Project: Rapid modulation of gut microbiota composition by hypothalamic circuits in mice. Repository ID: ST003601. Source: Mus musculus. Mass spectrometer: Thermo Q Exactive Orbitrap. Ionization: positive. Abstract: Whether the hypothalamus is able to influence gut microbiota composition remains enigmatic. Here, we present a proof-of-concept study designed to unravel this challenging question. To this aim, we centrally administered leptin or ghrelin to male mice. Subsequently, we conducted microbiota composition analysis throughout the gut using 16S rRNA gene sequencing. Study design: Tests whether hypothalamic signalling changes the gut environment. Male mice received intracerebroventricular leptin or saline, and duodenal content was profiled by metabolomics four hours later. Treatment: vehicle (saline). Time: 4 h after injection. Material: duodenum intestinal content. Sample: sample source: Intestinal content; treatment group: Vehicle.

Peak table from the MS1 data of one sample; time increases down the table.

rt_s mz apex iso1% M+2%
619 153.0659 1.6e5 - -
619 782.5684 1.5e5 - -
619 357.3551 1.0e5 - -
619 306.2785 9.5e4 - -
619 428.2863 8.1e4 - -
623 392.1481 1.0e6 - -
623 196.0968 8.8e5 - -
623 309.1376 6.0e5 - -
623 83.0811 2.2e5 - -
623 373.2076 1.9e5 - -
623 201.1232 1.5e5 - -
623 130.1087 1.1e5 - -
623 142.1104 9.2e4 - -
626 120.1019 1.7e6 - -
626 106.0863 7.2e5 - -
626 154.0861 3.0e5 - -
626 290.1596 1.9e5 - -
626 129.1022 1.6e5 - -
626 502.4979 1.2e5 - -
626 89.0709 9.3e4 - -
626 92.0368 8.1e4 - -
629 162.0561 1.7e6 - -
629 74.0964 1.5e6 - -
629 178.0864 1.1e6 - -
629 105.0423 1.1e6 - -
629 127.0502 9.3e5 - -
629 67.0418 7.3e5 - -
629 357.2491 7.2e5 - -
629 205.1003 2.7e5 - -
629 616.3291 2.1e5 - -
632 132.1068 3.9e5 - -
632 85.0277 2.6e5 - -
632 172.1330 2.6e5 - -
632 73.0881 1.4e5 - -
632 139.0503 1.1e5 - -
635 162.0993 1.1e6 - -
635 81.9873 6.6e5 - -
635 184.0940 5.4e5 - -
635 260.1601 3.0e5 - -
635 607.3084 2.6e5 - -
635 100.1116 2.3e5 - -
635 440.3366 1.5e5 - -
635 136.0425 1.0e5 - -
638 103.0390 1.8e6 - -
638 162.1236 1.7e6 - -
638 162.1013 1.4e6 - -
638 303.1661 8.6e5 - -
638 211.1442 6.5e5 - -
638 83.0579 6.2e5 - -
638 323.2174 5.9e5 - -
638 144.0652 5.1e5 - -
638 138.1158 5.0e5 - -
638 219.1335 4.8e5 - -
638 246.1444 3.9e5 - -
638 60.0807 3.8e5 - -
638 92.1102 3.4e5 - -
638 160.1333 3.0e5 - -
638 123.0967 2.7e5 - -
638 79.0417 2.5e5 - -
638 129.0658 2.5e5 - -
638 98.0600 2.3e5 - -
638 780.3190 1.5e5 - -
642 132.0971 7.5e5 - -
642 102.0913 4.8e5 - -
642 96.0444 4.6e5 - -
642 140.9948 4.5e5 - -
642 162.1343 4.0e5 - -
642 114.0550 3.2e5 - -
642 81.0335 2.2e5 - -
642 85.0670 1.1e5 - -
645 132.0656 1.0e6 - -
645 284.0293 8.7e5 - -
645 132.1081 7.0e5 - -
645 117.0660 6.5e5 - -
645 133.0988 4.1e5 - -
645 103.0866 3.2e5 - -
645 132.1425 2.7e5 - -
645 126.0550 2.4e5 - -
645 130.1226 1.5e5 - -
648 542.7313 9.5e5 - -
648 187.1076 8.4e5 - -
648 80.9867 8.3e5 - -
648 460.7677 6.3e5 - -
648 79.9860 5.6e5 - -
648 544.7287 5.1e5 - -
648 176.1281 3.6e5 - -
648 79.9942 2.7e5 - -
648 189.0171 2.2e5 - -
648 79.9823 1.0e5 - -
648 82.9848 1.0e5 - -
651 458.7695 1.6e6 - -
651 376.8062 9.9e5 - -
651 132.1070 4.9e5 - -
651 126.9206 3.5e5 - -
651 294.8428 2.9e5 - -
651 106.9506 1.5e5 - -
651 152.0705 1.2e5 - -
651 183.0843 9.1e4 - -
654 80.0089 6.8e5 - -
654 79.9950 2.2e5 - -
